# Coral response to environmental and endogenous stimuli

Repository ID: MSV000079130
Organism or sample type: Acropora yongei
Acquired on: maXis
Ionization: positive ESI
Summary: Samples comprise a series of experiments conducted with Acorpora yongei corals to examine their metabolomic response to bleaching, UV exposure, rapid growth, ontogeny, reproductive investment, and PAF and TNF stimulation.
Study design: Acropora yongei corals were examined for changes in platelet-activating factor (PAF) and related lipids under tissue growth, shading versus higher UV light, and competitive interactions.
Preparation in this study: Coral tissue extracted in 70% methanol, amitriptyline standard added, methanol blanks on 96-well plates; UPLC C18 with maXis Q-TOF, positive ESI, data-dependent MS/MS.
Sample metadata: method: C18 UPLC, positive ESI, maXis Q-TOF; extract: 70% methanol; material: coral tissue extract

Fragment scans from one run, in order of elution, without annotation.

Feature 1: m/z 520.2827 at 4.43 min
  104.105|16
  119.091|6
  184.073|100
  193.121|7
  221.090|6
  244.027|8
  261.114|8
  271.109|6
  287.171|7
  293.096|6
  294.137|6
  301.210|8
  313.205|8
  313.269|8
  317.964|7
  353.247|7
  374.428|10
  378.927|8
  379.040|7
  379.203|8
  381.201|9
  394.381|8
  395.286|7
  409.210|9
  414.268|7
  429.028|7
  457.049|8
  502.289|11

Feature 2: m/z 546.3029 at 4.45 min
  104.107|68
  105.107|39
  132.102|100
  143.010|30
  145.100|31
  184.074|44
  191.116|30
  215.106|39
  216.059|36
  239.075|40
  239.174|32
  255.058|41
  283.168|30
  284.060|37
  295.072|32
  314.082|33
  332.227|30
  359.091|30
  369.166|36
  403.899|39
  412.184|31
  413.195|32
  421.350|41
  435.022|49
  452.495|30
  502.311|30
  528.310|42
  544.354|34

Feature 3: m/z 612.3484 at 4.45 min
  104.108|100
  105.109|38
  132.104|75
  152.040|31
  197.074|35
  255.106|34
  272.918|32
  307.142|39
  311.095|46
  313.177|31
  325.148|34
  335.095|36
  353.150|34
  355.068|30
  424.346|37
  429.044|34
  441.233|38
  453.130|33
  474.274|38
  528.276|34
  592.336|32
  594.356|42
  596.363|36
  609.283|31
  609.386|32
  610.334|53
  610.353|46
  610.365|60

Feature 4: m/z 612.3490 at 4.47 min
  104.108|100
  132.102|52
  162.065|26
  173.087|26
  223.083|28
  243.934|26
  250.124|27
  271.184|24
  289.906|27
  290.163|28
  318.297|32
  322.126|27
  325.151|27
  330.972|38
  391.020|30
  393.235|34
  416.233|25
  418.234|24
  431.881|31
  434.457|38
  456.240|26
  462.909|26
  476.890|25
  483.300|30
  520.210|27
  594.304|24
  594.363|35
  596.382|26

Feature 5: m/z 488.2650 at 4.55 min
  97.070|15
  109.004|16
  111.082|17
  119.031|16
  125.060|27
  136.062|100
  137.065|26
  139.073|15
  140.079|14
  161.134|14
  188.080|14
  189.088|16
  197.163|16
  208.103|17
  234.180|20
  259.143|17
  283.906|16
  299.889|15
  305.070|15
  317.210|25
  335.937|16
  345.100|15
  358.067|17
  372.862|16
  388.063|15
  397.208|15
  411.199|15
  445.365|14

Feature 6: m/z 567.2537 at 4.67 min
  104.107|23
  107.964|24
  140.983|28
  161.094|21
  189.094|21
  218.064|25
  267.126|22
  285.134|21
  289.056|23
  294.167|27
  355.154|25
  358.119|23
  387.128|21
  389.149|34
  403.155|22
  405.232|31
  428.278|24
  429.160|23
  463.261|21
  467.210|22
  474.274|26
  504.266|31
  505.205|26
  505.283|36
  551.305|22
  565.201|21
  565.268|100
  565.327|28

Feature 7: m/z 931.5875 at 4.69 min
  202.163|3
  215.141|5
  252.164|4
  294.932|3
  319.243|3
  337.236|5
  338.257|3
  353.269|3
  408.024|4
  411.340|3
  412.283|45
  413.286|12
  414.292|3
  430.296|71
  431.296|20
  432.289|5
  448.302|62
  449.306|17
  466.314|100
  466.504|4
  467.320|24
  468.319|8
  490.299|3
  522.218|3
  647.350|3
  758.824|3
  788.354|3
  876.349|3

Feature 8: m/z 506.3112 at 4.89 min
  129.135|17
  131.086|33
  146.109|17
  147.075|19
  149.100|20
  165.056|17
  182.118|17
  183.121|18
  191.108|33
  200.123|29
  201.236|24
  204.187|17
  212.096|17
  222.093|17
  223.107|21
  233.034|17
  247.246|20
  249.241|17
  253.168|18
  262.258|17
  274.253|45
  292.262|100
  293.261|41
  308.133|19
  310.273|50
  326.164|19
  355.064|17
  453.372|20

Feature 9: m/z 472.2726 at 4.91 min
  107.087|6
  108.057|6
  111.119|7
  113.060|6
  123.086|8
  123.135|6
  136.062|100
  137.063|9
  140.065|7
  144.079|6
  161.097|11
  179.138|5
  187.106|6
  189.095|6
  191.142|17
  221.111|7
  242.045|5
  258.116|6
  263.131|6
  301.203|6
  302.212|7
  306.936|6
  315.361|6
  320.230|9
  380.215|6
  406.880|6
  454.262|5
  466.487|6

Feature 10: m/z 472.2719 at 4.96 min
  95.087|10
  101.950|9
  116.066|9
  119.050|14
  119.087|9
  121.100|8
  124.032|9
  135.112|8
  136.061|100
  137.061|12
  155.076|7
  161.100|13
  162.103|7
  179.104|7
  191.143|8
  195.115|8
  195.137|7
  208.019|9
  229.185|7
  238.876|8
  260.176|9
  282.095|7
  301.220|8
  319.221|9
  344.210|10
  391.210|7
  413.256|8
  425.199|7

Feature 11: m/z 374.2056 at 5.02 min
  95.085|40
  117.065|59
  119.047|48
  121.102|45
  133.084|40
  171.041|45
  179.066|100
  179.101|40
  187.079|43
  219.102|39
  232.096|40
  233.064|50
  237.116|43
  249.165|46
  251.101|51
  259.159|43
  283.112|43
  283.138|50
  288.904|47
  298.181|42
  312.906|40
  313.165|44
  318.141|40
  319.232|43
  341.199|45
  355.075|43
  359.218|39
  359.250|40

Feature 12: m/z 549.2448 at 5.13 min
  105.072|36
  175.114|35
  178.045|32
  213.120|34
  216.064|41
  241.135|42
  243.775|37
  272.034|33
  274.158|33
  277.026|34
  287.198|31
  293.064|41
  299.172|31
  313.198|36
  342.310|40
  359.125|68
  368.092|48
  368.898|32
  373.185|39
  405.183|31
  414.223|30
  424.485|37
  435.084|31
  487.224|38
  502.230|34
  529.342|31
  547.306|100
  547.387|38

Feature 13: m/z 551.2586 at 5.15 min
  136.066|40
  137.066|48
  202.087|39
  206.919|39
  235.082|45
  237.149|44
  244.098|36
  250.987|36
  256.035|45
  274.083|41
  277.172|36
  282.061|40
  309.927|48
  317.212|40
  320.107|56
  330.162|48
  335.215|42
  340.170|38
  350.179|36
  367.947|52
  379.179|36
  381.169|39
  392.324|44
  403.663|45
  466.934|39
  503.859|41
  548.319|66
  549.268|100

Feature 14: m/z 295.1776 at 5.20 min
  93.070|10
  107.083|9
  109.064|19
  109.104|9
  111.044|9
  119.080|9
  121.073|8
  125.059|8
  133.100|8
  134.105|9
  135.116|10
  137.060|100
  137.097|8
  138.064|16
  143.081|10
  147.111|15
  148.117|10
  150.069|8
  150.091|8
  151.075|8
  160.965|8
  163.085|8
  163.114|10
  165.094|10
  166.023|10
  179.108|8
  201.007|9
  222.189|8

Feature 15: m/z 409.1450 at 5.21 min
  101.948|31
  103.050|26
  105.068|34
  107.052|30
  111.077|28
  112.046|30
  123.063|25
  137.057|37
  141.018|25
  161.088|26
  165.058|25
  201.002|29
  205.045|35
  218.067|31
  223.092|100
  225.168|29
  232.924|28
  289.113|26
  292.991|30
  294.078|27
  299.186|33
  305.129|25
  307.148|26
  320.029|34
  333.839|32
  340.927|27
  367.127|26
  369.163|28

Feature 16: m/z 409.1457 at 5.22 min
  121.102|47
  123.083|52
  133.095|52
  152.087|45
  168.960|36
  175.112|53
  181.055|51
  185.011|40
  201.129|46
  209.109|45
  214.919|59
  218.188|51
  238.159|51
  244.973|38
  245.067|36
  260.940|47
  261.938|46
  269.075|53
  273.968|44
  284.090|41
  289.102|85
  306.159|41
  320.232|55
  321.023|55
  337.785|45
  345.195|36
  351.145|45
  359.257|100

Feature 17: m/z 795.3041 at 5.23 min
  142.129|10
  193.091|12
  209.040|12
  257.116|10
  310.271|7
  331.183|7
  409.162|100
  410.160|15
  410.453|8
  411.155|9
  411.296|8
  412.184|8
  413.288|10
  475.249|9
  476.148|9
  533.825|8
  542.329|8
  560.220|8
  577.306|7
  607.628|17
  611.284|12
  616.876|8
  619.846|10
  658.917|9
  674.053|7
  689.773|10
  699.219|8
  711.168|11

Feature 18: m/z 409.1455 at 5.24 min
  117.067|71
  123.048|63
  131.043|63
  145.100|58
  164.103|65
  179.103|56
  197.096|71
  202.056|54
  219.138|94
  223.069|68
  225.088|72
  232.936|90
  247.152|100
  255.052|82
  263.163|69
  267.081|71
  275.062|82
  289.110|61
  301.106|63
  311.057|76
  316.847|63
  323.227|79
  351.152|56
  357.193|68
  368.193|71
  372.197|71
  392.079|60
  407.233|86

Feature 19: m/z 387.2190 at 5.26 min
  121.067|88
  127.105|90
  130.064|66
  149.132|100
  158.107|78
  200.055|88
  200.103|78
  208.945|85
  243.092|69
  243.120|82
  243.173|85
  244.121|88
  244.146|85
  267.081|58
  268.116|76
  275.125|76
  276.120|79
  276.947|70
  303.109|70
  308.304|87
  317.095|63
  321.137|78
  328.191|58
  347.031|76
  349.227|84
  369.255|64
  371.096|97
  374.166|72

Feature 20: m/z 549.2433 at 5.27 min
  95.050|89
  115.963|69
  124.998|87
  145.112|70
  161.142|67
  211.925|64
  222.008|67
  223.038|91
  232.939|93
  259.092|74
  259.149|70
  282.094|79
  298.188|74
  304.858|73
  305.133|67
  305.992|76
  317.897|70
  321.209|61
  327.186|90
  349.201|71
  357.182|80
  387.227|77
  411.292|63
  452.207|66
  482.094|64
  486.544|93
  491.260|100
  547.294|86

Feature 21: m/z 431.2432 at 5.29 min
  107.087|64
  113.058|62
  126.948|78
  127.069|65
  137.090|62
  139.110|64
  154.121|76
  158.959|94
  163.070|62
  171.067|62
  188.913|85
  197.010|69
  198.936|74
  201.010|78
  204.035|88
  207.206|68
  241.142|67
  245.142|69
  251.063|69
  251.091|100
  285.067|65
  299.113|82
  317.109|71
  318.923|67
  367.307|74
  410.917|85
  424.465|72
  429.321|69

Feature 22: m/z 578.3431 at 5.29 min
  104.107|93
  118.083|24
  132.103|25
  148.993|26
  177.127|27
  180.093|24
  184.073|99
  197.082|27
  213.164|33
  221.108|23
  224.945|24
  248.001|28
  249.043|29
  267.162|23
  293.086|20
  307.969|22
  344.907|31
  368.177|23
  401.228|23
  464.186|27
  485.088|23
  497.922|21
  521.215|23
  541.278|22
  560.358|100
  561.367|46
  562.368|22
  576.354|23

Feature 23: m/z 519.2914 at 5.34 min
  95.018|39
  104.113|37
  107.968|33
  131.087|68
  146.104|46
  159.116|100
  161.103|44
  161.129|37
  163.148|38
  169.091|35
  173.022|36
  174.125|34
  196.086|35
  222.860|32
  270.843|34
  277.109|35
  286.234|34
  287.194|32
  299.003|44
  303.136|41
  304.906|37
  314.657|34
  359.248|47
  360.257|60
  380.812|39
  381.970|34
  389.141|39
  437.811|34

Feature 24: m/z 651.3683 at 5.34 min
  129.071|54
  160.082|64
  184.064|64
  209.913|75
  261.181|77
  283.124|53
  330.918|56
  341.048|48
  349.211|83
  350.879|57
  381.200|84
  391.193|49
  395.938|54
  403.223|81
  414.850|64
  418.214|57
  448.823|73
  453.278|58
  481.421|78
  494.136|53
  499.081|57
  508.183|60
  543.070|78
  548.188|75
  562.775|54
  648.926|62
  649.335|100
  649.394|77

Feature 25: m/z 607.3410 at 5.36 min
  107.966|65
  125.134|55
  137.078|64
  158.994|53
  231.100|76
  245.117|77
  274.116|51
  301.234|67
  329.158|57
  335.230|59
  339.907|57
  340.186|57
  341.181|57
  354.113|79
  379.002|66
  394.974|72
  399.237|93
  404.132|76
  414.674|51
  427.242|52
  437.192|63
  442.912|62
  460.238|57
  487.946|76
  563.127|52
  565.235|71
  589.314|52
  605.339|100

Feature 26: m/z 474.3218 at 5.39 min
  105.068|4
  107.084|3
  108.079|3
  109.103|4
  114.094|3
  123.117|3
  133.102|5
  145.050|6
  147.118|12
  161.132|5
  177.160|5
  203.104|3
  247.239|4
  259.240|7
  264.269|11
  276.266|18
  277.272|7
  288.266|3
  294.279|100
  295.282|23
  296.284|4
  306.274|3
  336.289|9
  408.309|6
  420.302|3
  438.340|4
  456.336|5
  457.340|3

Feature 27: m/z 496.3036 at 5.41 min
  104.105|70
  129.986|40
  133.102|43
  141.065|51
  177.981|35
  203.051|84
  215.173|39
  226.116|50
  251.053|38
  284.929|37
  287.039|38
  289.008|50
  295.072|58
  316.263|38
  317.208|53
  322.065|39
  352.122|39
  360.231|45
  363.184|45
  376.970|42
  387.290|37
  412.912|38
  417.303|49
  429.234|40
  436.260|37
  477.173|36
  480.906|44
  494.289|100

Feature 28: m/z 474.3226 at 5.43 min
  95.087|15
  107.966|11
  108.084|12
  112.118|14
  115.092|10
  120.090|12
  133.098|12
  134.098|13
  145.052|11
  170.081|11
  191.170|12
  197.160|15
  209.921|11
  223.062|10
  259.238|16
  264.265|11
  276.268|13
  289.069|12
  289.905|10
  294.276|100
  295.283|27
  313.152|11
  328.223|12
  335.109|11
  336.301|14
  342.888|10
  377.228|10
  457.252|12

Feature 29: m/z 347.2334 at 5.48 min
  93.081|21
  96.069|23
  105.068|100
  106.041|24
  107.078|19
  115.999|23
  133.097|22
  139.117|18
  144.088|18
  160.115|21
  183.999|28
  184.075|16
  191.129|21
  194.007|11
  199.130|23
  201.128|39
  203.118|16
  207.028|13
  235.137|19
  240.147|23
  243.181|31
  244.185|17
  249.077|22
  251.040|20
  255.150|22
  259.162|16
  287.157|22
  297.992|23

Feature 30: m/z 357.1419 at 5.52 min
  119.087|22
  123.026|18
  131.005|31
  141.030|22
  147.025|19
  156.037|21
  161.023|20
  162.035|20
  171.002|21
  179.076|20
  191.029|31
  195.105|33
  219.012|18
  219.047|42
  228.057|35
  233.097|19
  237.061|19
  241.046|21
  268.132|19
  271.224|23
  276.128|100
  278.124|20
  293.054|23
  311.072|27
  315.158|40
  316.170|19
  333.237|33
  353.277|19
